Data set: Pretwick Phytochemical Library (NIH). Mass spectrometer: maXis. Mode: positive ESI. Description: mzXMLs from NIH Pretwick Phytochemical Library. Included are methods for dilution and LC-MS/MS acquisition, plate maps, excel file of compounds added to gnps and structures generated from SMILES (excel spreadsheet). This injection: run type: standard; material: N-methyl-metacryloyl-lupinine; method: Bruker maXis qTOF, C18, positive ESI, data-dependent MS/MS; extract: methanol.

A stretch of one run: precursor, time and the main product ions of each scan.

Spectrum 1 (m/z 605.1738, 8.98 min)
122.846 5
129.983 5
251.240 4
285.782 4
293.137 4
330.873 4
333.067 4
372.316 4
388.416 4
451.332 4
481.187 4
482.446 4
484.174 6
517.354 4
537.393 100
538.401 25
539.391 12
603.463 4

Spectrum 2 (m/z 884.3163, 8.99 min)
201.025 43
236.987 37
254.049 35
256.168 41
310.151 90
338.149 38
371.158 100
374.149 77
432.261 38
528.322 35
709.390 52
712.489 82
713.484 49
732.961 37
738.186 37
776.501 41
813.650 35
826.612 38

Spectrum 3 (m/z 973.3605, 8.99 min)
193.130 39
226.950 100
259.105 65
287.094 97
333.096 45
351.108 42
352.114 47
373.189 47
418.184 45
801.560 43
862.587 46
889.666 39
911.643 40
913.680 49
915.635 40
970.691 87
970.745 39
971.684 64

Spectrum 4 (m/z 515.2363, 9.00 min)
105.002 21
107.019 14
112.152 14
115.020 62
133.033 29
134.038 16
143.017 100
144.018 32
161.025 24
162.033 13
179.039 17
251.812 16
275.160 19
295.117 13
312.227 14
429.328 17
433.317 19
499.338 13

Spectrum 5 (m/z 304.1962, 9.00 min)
106.000 18
153.963 27
191.119 3
212.238 100
213.171 9
213.239 32
214.763 15
275.071 16
275.154 17
297.889 3

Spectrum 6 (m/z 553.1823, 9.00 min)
111.111 31
193.052 28
223.073 25
299.346 34
300.340 25
313.061 26
313.174 58
314.180 28
315.185 24
406.176 30
466.059 30
499.241 19
525.380 21
544.055 31
550.630 100
551.348 47
551.527 22
551.638 92

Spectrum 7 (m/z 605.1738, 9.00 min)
109.883 6
278.100 6
373.677 6
405.831 5
445.785 5
477.453 5
488.889 5
492.685 5
537.394 100
537.465 9
538.397 48
539.396 19
545.872 5
563.271 5
601.457 5
602.351 5
603.409 9
603.577 6

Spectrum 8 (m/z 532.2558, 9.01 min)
105.002 43
106.006 14
115.015 23
115.029 24
123.009 16
133.037 18
139.115 21
143.017 100
161.030 18
265.092 17
280.938 16
318.799 15
330.251 18
383.821 29
487.868 15
525.403 16
528.551 17
529.414 34

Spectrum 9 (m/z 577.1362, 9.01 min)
168.945 33
169.943 40
180.937 35
186.947 56
222.945 65
240.958 100
241.958 62
242.835 35
242.963 65
405.915 34
409.149 82
410.126 39
410.165 38
411.147 70
430.294 38
463.308 41
575.398 94
575.439 44

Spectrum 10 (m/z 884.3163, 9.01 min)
128.066 43
207.064 43
226.950 84
256.179 45
282.148 61
346.167 100
371.165 58
372.182 47
375.158 48
392.162 47
537.393 78
600.358 65
663.416 51
712.477 41
713.492 42
776.546 41
824.607 59
881.575 41

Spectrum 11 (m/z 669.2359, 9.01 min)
141.089 16
156.986 15
226.951 18
283.257 17
285.275 14
311.297 15
331.177 13
388.275 14
502.871 15
510.362 13
537.393 100
538.388 20
553.000 14
558.373 19
654.879 13
662.006 17
666.785 21
667.415 22

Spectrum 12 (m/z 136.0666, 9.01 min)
106.070 100
119.070 48
120.080 38
121.083 54
121.097 43
132.031 5

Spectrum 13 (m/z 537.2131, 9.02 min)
369.206 100
370.211 37
405.730 12
480.305 14
537.218 14

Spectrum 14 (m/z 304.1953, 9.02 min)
120.908 14
212.236 100
213.240 55
275.160 14
287.167 25
291.177 22

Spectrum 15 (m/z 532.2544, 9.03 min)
105.004 41
106.006 32
115.020 64
119.070 40
124.093 33
133.031 54
140.146 37
143.017 85
144.024 49
161.029 100
195.029 44
245.120 49
301.241 34
322.924 46
370.226 51
487.300 39
491.272 46
509.354 46

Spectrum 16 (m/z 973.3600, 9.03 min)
158.962 57
179.076 50
226.953 64
251.262 55
287.090 68
307.121 51
331.166 57
351.107 51
407.171 87
430.922 87
431.909 83
537.384 51
538.411 68
913.668 79
915.667 68
970.657 100
970.739 63
971.662 50

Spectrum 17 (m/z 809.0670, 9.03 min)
129.988 18
148.098 22
158.965 63
184.891 20
226.952 100
269.014 17
290.163 18
401.939 21
537.266 17
537.392 57
537.861 19
538.401 21
539.383 18
552.387 18
605.656 18
642.389 17
708.453 18
807.525 19

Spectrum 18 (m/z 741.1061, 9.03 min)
158.964 100
224.144 14
225.105 18
226.949 28
227.116 18
349.236 11
409.129 10
514.858 13
537.379 14
575.430 11
719.135 20
737.163 14
737.390 10
737.499 28
738.500 27
738.558 15
739.473 13
739.603 23

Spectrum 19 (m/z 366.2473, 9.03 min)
107.087 56
120.984 100
123.117 78
158.970 84
168.090 10
194.110 54
214.256 10
251.120 66
269.122 100
324.324 72
347.186 80
347.368 54
364.204 82

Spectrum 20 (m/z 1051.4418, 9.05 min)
537.395 100
538.397 46
539.394 10
540.395 2

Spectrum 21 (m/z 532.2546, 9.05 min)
95.109 25
103.025 36
115.021 30
117.018 22
123.112 24
136.112 32
143.015 100
161.026 59
203.127 27
226.040 26
254.210 24
271.812 21
334.145 24
369.204 23
423.262 25
529.401 24
530.358 24
530.375 23

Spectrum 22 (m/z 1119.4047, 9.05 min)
116.052 3
151.949 2
172.110 3
174.120 2
223.096 2
306.005 2
369.211 2
470.830 2
471.103 10
472.107 2
473.099 8
475.109 2
537.289 2
537.393 100
538.396 30
539.397 12
540.395 2
608.416 2

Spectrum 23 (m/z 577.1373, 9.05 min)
168.936 64
170.933 36
180.918 34
186.954 31
188.953 38
191.027 31
240.959 100
241.963 60
315.711 30
353.680 34
356.395 32
410.136 65
410.161 30
411.149 36
436.678 39
574.410 44
575.360 34
575.423 52

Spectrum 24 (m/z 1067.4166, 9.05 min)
195.159 11
216.267 12
219.054 10
226.951 11
287.824 11
313.177 59
314.182 16
315.177 18
333.945 12
340.172 10
518.390 12
537.388 62
538.398 20
551.398 31
553.374 100
554.378 68
555.373 17
556.386 12

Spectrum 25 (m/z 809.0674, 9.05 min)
145.098 16
158.962 59
184.886 13
225.084 15
226.952 100
228.955 14
260.902 15
293.106 14
293.133 15
294.938 14
296.194 16
297.246 14
350.148 14
353.189 13
518.172 12
537.383 39
538.395 26
806.516 13

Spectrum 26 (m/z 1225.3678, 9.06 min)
240.957 10
242.958 5
355.066 6
361.031 5
401.918 4
409.146 23
411.142 14
546.279 4
577.332 100
578.335 38
579.331 59
580.331 25
581.340 7
701.987 4
709.372 27
710.381 10
711.364 18
712.378 8

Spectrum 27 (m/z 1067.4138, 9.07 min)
266.802 6
275.956 7
312.191 6
313.179 35
319.204 7
369.209 7
485.399 7
520.640 6
537.384 20
538.390 24
539.396 6
551.405 28
552.411 11
553.376 100
554.376 31
555.365 20
556.367 6
827.622 7

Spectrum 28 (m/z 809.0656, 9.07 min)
128.084 10
158.963 100
171.058 10
184.888 12
199.068 16
219.098 11
226.952 79
242.149 10
262.960 11
295.167 12
461.270 10
479.088 10
492.012 10
527.365 13
537.383 24
538.395 26
539.410 10
674.529 10

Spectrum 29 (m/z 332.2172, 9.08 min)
111.115 43
227.158 7
240.266 100
244.195 35
273.695 17
275.087 14
300.153 24
302.170 29
330.231 10

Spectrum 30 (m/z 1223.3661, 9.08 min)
226.951 5
240.960 15
242.953 7
281.044 4
409.144 11
410.149 8
411.141 8
537.393 10
577.331 100
578.333 25
579.329 56
580.329 11
581.327 5
704.510 7
709.377 18
710.390 11
711.380 15
712.385 4

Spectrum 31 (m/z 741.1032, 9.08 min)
129.988 9
130.983 10
156.946 11
158.966 100
180.030 12
207.066 15
226.954 21
265.957 11
266.987 9
326.963 10
415.035 10
429.739 11
525.438 11
537.391 30
599.397 9
737.482 14
739.510 12
739.574 13

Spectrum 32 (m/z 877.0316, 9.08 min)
100.065 12
111.910 15
158.964 100
165.026 13
171.094 15
226.950 78
227.947 13
295.940 12
309.216 12
346.155 12
363.178 12
365.129 13
421.196 13
704.481 12
761.536 13
816.602 16
836.388 17
873.984 12

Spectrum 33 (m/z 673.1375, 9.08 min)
123.110 5
133.984 5
148.049 5
265.973 5
434.248 5
447.146 6
458.104 5
525.406 7
537.392 100
538.396 27
539.250 5
539.395 12
607.906 7
669.451 5
669.459 5
670.395 6
670.460 8
671.421 5

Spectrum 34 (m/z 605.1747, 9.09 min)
158.155 3
217.103 2
282.280 3
288.849 3
322.723 2
369.210 3
459.140 3
483.871 2
500.851 2
526.890 3
531.758 3
533.485 2
537.194 2
537.393 100
538.395 43
539.396 16
540.396 3
603.414 3

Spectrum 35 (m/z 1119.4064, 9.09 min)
116.053 2
129.990 2
172.114 2
226.955 2
265.964 2
316.253 1
325.023 1
457.419 1
467.528 2
471.108 4
472.092 2
473.040 1
473.106 2
494.918 1
537.393 100
538.396 33
539.397 17
540.399 3

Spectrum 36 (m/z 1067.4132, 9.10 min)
145.069 6
263.197 15
276.326 5
304.201 5
313.177 34
315.169 14
354.886 5
382.862 6
403.988 7
418.913 6
489.888 6
537.393 32
551.411 16
552.413 6
553.372 100
554.372 29
555.372 13
557.350 5

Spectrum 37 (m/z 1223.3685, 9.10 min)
147.059 4
226.952 6
240.959 11
242.952 5
355.074 5
409.147 21
410.148 5
411.145 10
537.402 5
577.332 100
578.334 39
579.329 43
580.335 18
704.506 3
709.381 13
710.374 9
711.368 10
713.398 4

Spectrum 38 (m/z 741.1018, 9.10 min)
130.151 28
135.007 22
158.962 100
177.129 35
226.952 72
255.294 24
265.967 65
360.045 26
399.938 24
536.920 26
537.389 56
538.410 25
602.487 23
700.397 22
737.494 34
738.499 32
739.435 24
739.558 22

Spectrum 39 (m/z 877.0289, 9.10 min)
133.927 10
158.964 56
159.972 11
189.863 10
226.949 100
227.957 16
247.916 10
294.180 12
330.167 9
357.151 11
362.300 9
364.686 9
471.111 14
504.269 9
537.385 16
621.407 10
649.374 10
874.578 11

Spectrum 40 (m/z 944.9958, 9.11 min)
117.857 8
125.028 7
146.986 8
158.964 39
226.840 8
226.952 100
240.987 7
300.164 8
346.156 8
362.929 17
375.159 7
417.232 7
465.212 7
538.415 7
628.407 9
941.481 7
941.680 14
942.702 9

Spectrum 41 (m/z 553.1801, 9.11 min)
140.138 18
142.939 22
203.914 18
207.035 20
249.178 28
270.283 18
283.258 31
298.347 63
299.368 20
313.198 44
314.193 20
365.139 22
369.193 29
449.237 20
505.530 20
550.626 100
551.415 19
551.624 60

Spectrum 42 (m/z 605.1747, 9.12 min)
129.992 3
177.127 2
344.706 3
384.157 2
451.260 2
475.915 2
493.167 2
507.340 2
517.739 2
532.727 2
537.394 100
537.889 2
538.399 33
539.400 15
540.397 9
541.391 2
567.125 3
603.407 2

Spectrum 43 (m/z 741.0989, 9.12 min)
107.898 26
158.963 100
176.984 25
184.099 27
185.105 34
197.972 30
226.953 53
235.049 33
240.962 24
317.862 27
336.921 25
399.052 23
537.391 51
539.404 23
692.456 23
737.496 30
739.403 30
739.514 23

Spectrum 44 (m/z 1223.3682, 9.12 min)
226.949 6
240.960 8
242.957 12
359.029 3
409.147 26
410.150 5
411.146 10
537.398 3
577.333 100
578.339 52
579.334 67
580.333 9
581.331 3
591.374 3
709.381 23
710.376 15
711.377 11
712.377 4

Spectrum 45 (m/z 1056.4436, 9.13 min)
537.396 100
538.399 83
539.397 33
540.396 9
541.399 2

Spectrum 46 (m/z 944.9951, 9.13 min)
104.972 6
109.119 9
158.965 50
188.118 7
200.951 6
209.128 7
220.084 6
226.953 100
227.834 6
270.977 7
295.952 7
302.181 7
362.927 16
373.935 8
401.953 6
556.784 6
692.828 7
718.453 6

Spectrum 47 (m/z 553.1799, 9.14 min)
266.714 39
285.133 38
296.324 60
297.329 29
298.353 35
308.297 31
311.289 48
313.176 97
369.219 37
385.218 44
394.405 34
465.250 28
507.088 28
550.321 41
550.629 100
550.676 32
551.411 89
551.635 64

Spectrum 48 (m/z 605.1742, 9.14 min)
239.093 3
265.967 4
315.365 3
334.878 3
350.409 3
369.206 4
483.766 3
492.410 3
533.048 3
537.394 100
538.398 32
538.490 3
539.392 22
540.406 4
601.920 3
602.403 3
603.413 3
603.426 4

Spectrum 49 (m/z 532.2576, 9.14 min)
105.000 14
115.023 33
143.016 100
144.020 18
145.011 13
161.025 23
179.135 12
202.793 14
224.213 12
329.198 22
329.242 15
342.279 10
369.296 11
435.095 12
435.914 11
462.349 14
497.318 14
528.280 12

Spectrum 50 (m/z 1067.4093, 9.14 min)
263.206 4
283.867 4
313.177 17
314.188 8
362.914 5
428.164 4
453.952 4
537.389 8
538.379 8
539.163 4
539.404 5
540.398 5
551.402 9
552.416 9
553.367 100
554.373 55
555.362 19
556.368 6

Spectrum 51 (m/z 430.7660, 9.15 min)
95.033 24
158.968 100
158.992 20
226.954 20
246.261 3
261.322 3
311.293 49
312.299 20
316.798 7
334.736 8
344.207 24

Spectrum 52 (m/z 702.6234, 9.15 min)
135.088 18
158.963 29
159.970 16
226.952 100
294.945 13
353.119 14
361.898 15
367.124 14
377.874 14
538.404 12
568.111 12
669.392 18
669.953 12
681.371 16
699.017 15
699.476 12
699.986 12
700.533 19

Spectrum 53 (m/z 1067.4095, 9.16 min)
187.986 3
226.956 4
263.199 3
313.181 5
314.189 3
398.259 3
421.911 3
445.392 3
537.387 14
539.407 4
551.416 7
552.421 4
552.877 2
553.367 100
554.293 3
554.372 37
555.363 18
556.382 3

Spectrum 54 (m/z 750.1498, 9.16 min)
251.089 4
317.064 5
387.208 3
447.141 3
505.185 4
521.221 4
653.328 4
654.324 5
693.345 14
694.346 13
695.345 13
696.355 5
709.377 100
710.143 4
710.383 54
711.375 49
712.375 18
713.391 4

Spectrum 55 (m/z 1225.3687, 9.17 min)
240.961 19
242.962 6
409.147 20
410.151 4
411.139 14
446.902 3
537.578 3
577.200 4
577.330 100
578.335 36
579.330 62
580.337 25
581.336 7
709.381 31
710.377 12
711.378 16
712.385 10
713.386 7

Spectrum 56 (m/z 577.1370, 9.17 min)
108.919 18
158.962 28
168.937 18
170.932 22
186.943 25
189.956 19
222.951 20
224.955 22
240.957 100
241.968 25
242.825 21
242.956 82
275.113 21
296.290 21
303.843 22
409.146 34
411.149 34
575.515 19

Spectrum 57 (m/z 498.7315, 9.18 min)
158.963 100
167.150 29
187.179 10
226.949 61
230.920 26
252.873 11
306.845 3
353.103 20
397.212 21
441.286 24
497.231 17

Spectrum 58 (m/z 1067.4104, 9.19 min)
133.099 2
158.966 4
225.200 2
226.954 2
313.182 12
315.183 3
422.255 2
452.486 3
537.390 12
538.395 3
538.431 3
551.246 3
551.416 6
553.371 100
554.218 4
554.375 33
555.364 19
556.361 6

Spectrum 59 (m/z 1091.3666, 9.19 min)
240.958 15
242.957 11
244.962 4
306.893 5
307.337 5
409.146 28
410.151 10
410.184 5
411.149 19
412.145 7
537.402 4
571.355 4
577.333 100
578.333 43
579.328 46
580.338 16
581.314 7
613.134 4

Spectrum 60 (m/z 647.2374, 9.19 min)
121.017 62
137.015 67
158.966 83
186.946 51
191.069 58
226.952 56
227.125 69
235.055 62
240.236 54
291.119 100
347.181 98
386.242 60
442.305 54
537.389 74
549.415 56
577.324 56
602.696 64
645.483 71

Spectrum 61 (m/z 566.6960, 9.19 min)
121.076 33
158.963 100
159.098 50
159.962 43
179.113 45
196.061 34
226.949 97
267.271 29
430.371 29
496.797 45
521.281 38
535.330 36
542.962 37
543.316 40
563.354 32
564.368 69
564.847 38
565.102 32

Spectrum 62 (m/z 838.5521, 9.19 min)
143.017 12
146.054 10
158.964 12
226.951 100
264.939 12
294.942 10
296.859 12
311.106 11
362.924 32
363.930 11
430.904 27
501.903 14
537.380 12
538.392 12
539.417 15
586.304 10
714.802 11
737.520 11

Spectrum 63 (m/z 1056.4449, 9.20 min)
537.395 100
538.398 81
539.395 31
540.398 8
541.397 3

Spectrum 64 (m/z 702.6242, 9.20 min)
114.932 17
158.967 25
159.967 14
191.077 19
226.952 100
227.956 30
228.991 20
292.122 19
332.823 17
363.930 15
401.476 15
467.825 16
537.401 18
591.395 16
635.446 18
687.791 19
698.980 19
700.381 18

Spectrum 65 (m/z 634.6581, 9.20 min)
102.898 33
158.965 100
158.992 28
174.028 29
195.057 26
199.097 45
215.890 26
226.952 49
287.150 26
292.932 24
388.855 26
502.340 30
516.833 26
521.304 26
537.370 30
580.838 29
603.346 38
632.439 30

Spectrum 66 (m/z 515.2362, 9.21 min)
105.001 19
107.006 6
107.967 7
115.021 23
115.843 7
116.024 7
119.018 10
133.032 23
133.083 7
135.024 7
141.960 8
143.017 100
144.018 12
145.011 19
158.957 7
161.027 19
176.941 6
342.180 7

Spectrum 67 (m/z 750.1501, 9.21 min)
269.096 6
315.055 5
387.209 10
447.150 5
487.194 6
537.391 10
631.416 5
653.312 8
656.295 5
693.349 25
694.347 9
695.347 13
709.175 5
709.378 100
710.380 52
711.384 70
712.386 18
713.434 5

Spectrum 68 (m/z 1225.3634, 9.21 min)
240.958 11
242.957 10
306.892 8
409.147 24
410.144 7
411.142 13
412.145 13
537.390 5
538.373 7
577.332 100
578.333 42
579.332 67
580.335 26
709.380 22
710.383 14
711.388 16
712.369 10
713.406 6

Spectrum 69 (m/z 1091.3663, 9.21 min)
124.926 8
158.966 12
226.956 8
229.896 7
240.961 26
241.962 10
242.956 14
286.196 8
306.896 16
409.146 45
410.145 11
411.143 16
411.201 8
577.335 100
577.414 11
578.341 55
579.331 75
580.339 18

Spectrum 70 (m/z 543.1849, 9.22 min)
158.965 33
171.048 34
179.948 34
180.949 100
223.978 41
231.026 48
235.021 35
235.082 36
236.952 81
247.040 35
287.096 44
289.088 41
299.137 36
331.113 44
405.658 34
510.325 41
539.406 43
540.392 81

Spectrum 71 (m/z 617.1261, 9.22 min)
139.005 20
162.935 38
168.934 28
204.982 28
208.971 32
216.978 27
220.986 29
233.009 29
240.960 100
241.964 57
242.955 46
273.041 27
275.059 23
329.108 22
409.153 48
577.329 55
578.331 22
579.333 21

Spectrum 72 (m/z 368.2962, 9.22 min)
128.062 91
184.880 70
268.264 98
321.188 96
324.329 100
359.272 70

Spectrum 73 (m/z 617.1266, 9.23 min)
116.934 42
168.934 51
180.944 42
182.945 70
216.983 52
218.992 38
222.998 40
240.959 86
242.959 55
329.120 41
331.095 63
409.144 100
410.144 44
411.149 40
572.355 36
577.326 58
578.338 43
579.329 55

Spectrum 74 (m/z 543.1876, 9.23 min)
116.928 52
120.984 49
159.975 42
162.930 59
164.931 62
195.034 41
216.987 50
219.000 60
224.991 45
231.005 47
232.987 46
234.960 64
236.951 70
238.915 44
239.127 41
245.890 49
509.160 56
540.385 100
